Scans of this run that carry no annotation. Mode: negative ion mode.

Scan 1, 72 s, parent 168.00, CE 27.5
123.95, 999
147.99, 666

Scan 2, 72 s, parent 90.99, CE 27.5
58.90, 72
70.96, 80
88.97, 50
90.92, 999

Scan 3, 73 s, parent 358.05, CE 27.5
276.02, 385
277.14, 108
278.11, 999
279.08, 130

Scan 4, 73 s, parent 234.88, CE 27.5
191.01, 999

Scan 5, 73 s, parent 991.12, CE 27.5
485.23, 300
486.14, 305
503.01, 101
504.08, 71
604.98, 114
606.02, 190
665.07, 514
666.07, 802
708.19, 90
749.05, 129
750.12, 331
768.12, 159
827.21, 291
828.11, 999
870.24, 108
911.24, 78
912.20, 461
929.93, 212

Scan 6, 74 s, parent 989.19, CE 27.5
383.09, 90
485.12, 647
502.91, 94
605.06, 222
665.05, 814
707.37, 98
749.12, 230
767.08, 89
827.02, 999
869.21, 93
911.02, 254
929.16, 95

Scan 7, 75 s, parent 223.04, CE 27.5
204.99, 312
205.94, 999

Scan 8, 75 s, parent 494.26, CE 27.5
160.91, 631
277.07, 107
309.53, 40
325.97, 138
338.84, 57
370.01, 84
381.01, 42
388.84, 80
406.05, 78
413.08, 48
434.04, 167
449.13, 105
450.30, 77
455.01, 999
463.59, 542
464.30, 242
475.35, 72
485.18, 282

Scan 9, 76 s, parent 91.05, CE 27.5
59.00, 56
70.97, 103
88.95, 47
90.89, 999

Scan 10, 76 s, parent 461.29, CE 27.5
387.12, 118
388.21, 40
399.22, 60
413.14, 62
417.23, 999
418.23, 148
425.23, 52
431.10, 81

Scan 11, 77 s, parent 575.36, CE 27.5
494.15, 154
515.16, 459
515.94, 74
536.13, 999
537.27, 39
545.11, 858
557.11, 146
557.85, 132

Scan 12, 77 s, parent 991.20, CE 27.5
502.92, 194
504.08, 204
604.97, 102
606.00, 132
665.05, 588
666.09, 999
708.33, 120
749.30, 189
750.13, 342
766.98, 81
768.03, 184
827.21, 395
828.05, 946
870.16, 134
911.58, 175
912.24, 448
930.05, 211
972.13, 185

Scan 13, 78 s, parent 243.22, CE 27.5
183.98, 999
184.99, 90
224.13, 62

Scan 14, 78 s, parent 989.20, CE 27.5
340.92, 47
485.16, 80
502.94, 261
545.18, 212
574.97, 120
604.94, 335
647.17, 89
665.00, 974
707.30, 130
748.98, 312
766.33, 34
767.25, 154
827.07, 999
869.47, 68
911.15, 437
929.18, 54
971.27, 219

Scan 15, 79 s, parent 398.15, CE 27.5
175.04, 36
218.04, 999
219.08, 96

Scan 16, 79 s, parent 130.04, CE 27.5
130.12, 999

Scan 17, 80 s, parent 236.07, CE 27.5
192.00, 999

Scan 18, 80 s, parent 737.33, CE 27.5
575.13, 50
596.31, 115
617.02, 94
626.22, 221
656.14, 963
677.25, 686
698.16, 999
707.13, 574

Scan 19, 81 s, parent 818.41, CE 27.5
626.12, 45
656.16, 360
677.38, 283
698.27, 249
707.10, 110
737.17, 999
737.94, 37
758.27, 689
779.25, 785
788.19, 456

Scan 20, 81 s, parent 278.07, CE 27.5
100.93, 65
116.05, 129
158.16, 53
160.98, 84
187.93, 999
200.13, 34
218.08, 113
229.99, 417
260.10, 90

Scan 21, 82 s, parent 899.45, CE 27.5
485.04, 35
647.08, 63
698.35, 116
707.19, 44
737.18, 424
758.36, 249
779.16, 186
779.86, 57
788.33, 84
818.26, 999
827.23, 72
839.30, 599
839.91, 61
860.36, 725
869.22, 357

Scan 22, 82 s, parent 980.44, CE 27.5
647.15, 86
728.17, 48
779.32, 103
788.25, 68
788.92, 41
818.25, 540
827.20, 53
839.32, 348
860.24, 328
869.19, 181
869.94, 36
899.22, 999
920.26, 539
920.91, 76
941.12, 514
941.82, 107
950.23, 220
950.87, 39

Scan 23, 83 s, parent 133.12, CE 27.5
87.10, 1
89.05, 1
105.08, 1
133.18, 999

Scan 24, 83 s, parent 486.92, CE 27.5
243.20, 999

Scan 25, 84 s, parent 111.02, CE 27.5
111.12, 999

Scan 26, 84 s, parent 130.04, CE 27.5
129.97, 999

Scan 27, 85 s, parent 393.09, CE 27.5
184.07, 151
313.03, 999
314.06, 101

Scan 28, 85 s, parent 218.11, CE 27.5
87.90, 999
145.97, 83

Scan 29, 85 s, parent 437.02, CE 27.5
218.01, 999

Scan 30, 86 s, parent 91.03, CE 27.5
58.98, 69
70.99, 99
89.05, 54
90.97, 999

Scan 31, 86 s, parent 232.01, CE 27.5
79.95, 39
80.90, 46
151.03, 52
152.05, 999
153.11, 79

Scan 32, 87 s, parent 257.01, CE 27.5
125.05, 999

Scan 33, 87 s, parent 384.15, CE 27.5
128.88, 59
134.04, 38
134.95, 999
135.95, 39
175.98, 192
187.97, 250
247.98, 682
249.13, 48
254.05, 51
282.95, 59

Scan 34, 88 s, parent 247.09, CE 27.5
117.86, 999
127.96, 535

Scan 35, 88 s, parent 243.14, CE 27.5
180.04, 55
198.02, 999
199.11, 50
200.31, 61
201.07, 139

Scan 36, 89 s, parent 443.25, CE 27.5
282.11, 63
314.13, 40
326.19, 778
327.24, 129
339.21, 89
340.21, 66
355.18, 124
357.18, 228
358.28, 48
381.18, 459
382.24, 120
383.14, 54
399.21, 585
400.33, 157
401.16, 999
402.19, 225
425.10, 232
426.04, 54

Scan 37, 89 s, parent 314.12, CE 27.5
151.97, 999

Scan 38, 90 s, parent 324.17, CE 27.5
162.04, 999
163.05, 53

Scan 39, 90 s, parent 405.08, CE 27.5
211.01, 93
220.99, 78
225.00, 999
242.14, 88
249.92, 76
292.93, 63
300.95, 93
313.86, 63
315.21, 111
316.00, 81
324.99, 61
342.92, 140
361.18, 154
361.94, 60
374.48, 74
386.01, 96
386.99, 221
388.25, 110

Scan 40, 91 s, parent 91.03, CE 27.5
58.88, 57
70.92, 92
88.94, 42
90.93, 999

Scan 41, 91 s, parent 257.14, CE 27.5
151.98, 57
167.00, 999
168.06, 57
209.11, 36

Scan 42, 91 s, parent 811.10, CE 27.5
405.07, 999

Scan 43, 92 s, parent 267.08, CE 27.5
134.96, 999

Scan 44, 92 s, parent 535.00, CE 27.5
267.13, 999

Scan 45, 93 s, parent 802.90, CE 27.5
267.12, 605
534.43, 149
535.09, 999

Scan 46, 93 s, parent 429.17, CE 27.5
134.94, 999
135.98, 32

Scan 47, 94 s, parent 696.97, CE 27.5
429.14, 999

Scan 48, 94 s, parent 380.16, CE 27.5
263.11, 54
290.11, 34
308.11, 999
309.23, 113
362.14, 197
363.18, 31

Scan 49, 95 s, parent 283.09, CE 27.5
149.94, 999
151.01, 124

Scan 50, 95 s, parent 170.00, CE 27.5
58.05, 34
66.96, 168
125.43, 126
126.10, 564
127.83, 999
141.94, 146

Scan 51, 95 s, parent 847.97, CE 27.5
282.05, 370
564.99, 999

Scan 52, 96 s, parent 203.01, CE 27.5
96.80, 35
121.06, 47
122.91, 507
172.99, 999
173.92, 92
202.98, 68

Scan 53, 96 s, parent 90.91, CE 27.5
58.95, 56
70.95, 80
88.91, 39
90.93, 999

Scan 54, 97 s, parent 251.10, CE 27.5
134.98, 999
136.06, 64
160.96, 45

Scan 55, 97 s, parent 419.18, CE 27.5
151.96, 267
167.05, 999
168.11, 65
199.06, 33
376.15, 43
401.06, 309
402.21, 51
404.11, 53

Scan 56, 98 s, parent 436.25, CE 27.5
215.14, 42
272.14, 132
273.23, 30
302.33, 44
307.07, 31
316.07, 999
317.09, 176
335.11, 101
346.13, 123
355.06, 131
356.99, 37
392.14, 492
393.13, 81
417.09, 43
418.20, 88

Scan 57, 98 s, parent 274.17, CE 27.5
173.05, 91
230.09, 999

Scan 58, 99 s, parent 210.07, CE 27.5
192.02, 999

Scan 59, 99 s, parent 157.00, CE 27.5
115.00, 999
157.07, 464

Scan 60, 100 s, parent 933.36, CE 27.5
743.34, 58
761.36, 32
897.42, 51
915.37, 999
916.34, 409

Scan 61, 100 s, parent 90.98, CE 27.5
59.04, 69
70.92, 82
88.90, 40
91.06, 999

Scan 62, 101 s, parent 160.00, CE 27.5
97.86, 7
128.92, 5
141.05, 8
159.94, 999

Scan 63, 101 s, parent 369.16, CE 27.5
169.07, 98
180.93, 183
199.06, 563
202.00, 613
211.09, 105
217.14, 46
231.01, 38
241.04, 33
242.93, 600
249.10, 209
261.01, 412
271.14, 203
279.19, 216
289.08, 51
296.12, 116
307.14, 35
309.07, 60
352.01, 999

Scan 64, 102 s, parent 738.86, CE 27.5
352.09, 36
369.08, 999

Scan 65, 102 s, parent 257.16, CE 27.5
99.99, 149
123.94, 97
124.86, 946
137.09, 82
139.06, 94
167.02, 230
180.99, 49
194.07, 146
195.22, 33
196.14, 301
201.13, 46
212.17, 49
214.08, 203
238.08, 503
240.03, 999

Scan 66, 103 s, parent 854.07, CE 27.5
271.97, 123
372.14, 182
501.13, 567
581.04, 131
725.17, 999
726.20, 53
836.31, 129

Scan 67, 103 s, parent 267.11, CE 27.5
150.93, 999
152.17, 72
177.02, 50

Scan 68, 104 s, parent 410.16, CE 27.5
229.06, 50
273.02, 82
290.10, 999
349.17, 45
392.31, 237
393.14, 847
394.16, 33

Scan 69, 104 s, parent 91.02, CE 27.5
58.93, 63
70.93, 84
88.93, 47
90.94, 999

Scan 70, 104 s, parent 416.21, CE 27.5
124.97, 999
126.08, 44
157.98, 41
176.07, 67
218.06, 34
229.95, 314
290.02, 303
373.02, 290
374.19, 223
375.30, 33
399.19, 68

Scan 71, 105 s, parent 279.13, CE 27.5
143.91, 49
159.98, 999
235.06, 57
261.02, 88

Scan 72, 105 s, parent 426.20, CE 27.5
134.98, 999
135.98, 47
158.01, 166
165.03, 30
176.03, 47
217.99, 109
230.00, 185
231.03, 33
283.11, 34
290.09, 495
291.23, 53
347.22, 65
384.18, 128

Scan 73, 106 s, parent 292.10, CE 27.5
101.09, 54
130.06, 140
160.99, 79
172.17, 45
201.99, 999
232.08, 94
244.12, 455
274.06, 72

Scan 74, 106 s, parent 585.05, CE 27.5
202.15, 162
244.06, 62
291.99, 999

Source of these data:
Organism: Rattus norvegicus
MS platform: Thermo Q Exactive Orbitrap
Study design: Study of cerebral metabolite pools in rat brain after acute cocaine injection and after withdrawal following repeated cocaine, compared with controls.
Method: negative mode, reversed phase C18-PFP
Material: brain tissue
This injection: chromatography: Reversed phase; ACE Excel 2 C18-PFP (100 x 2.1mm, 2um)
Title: Cocaine administration and withdrawal
Accession: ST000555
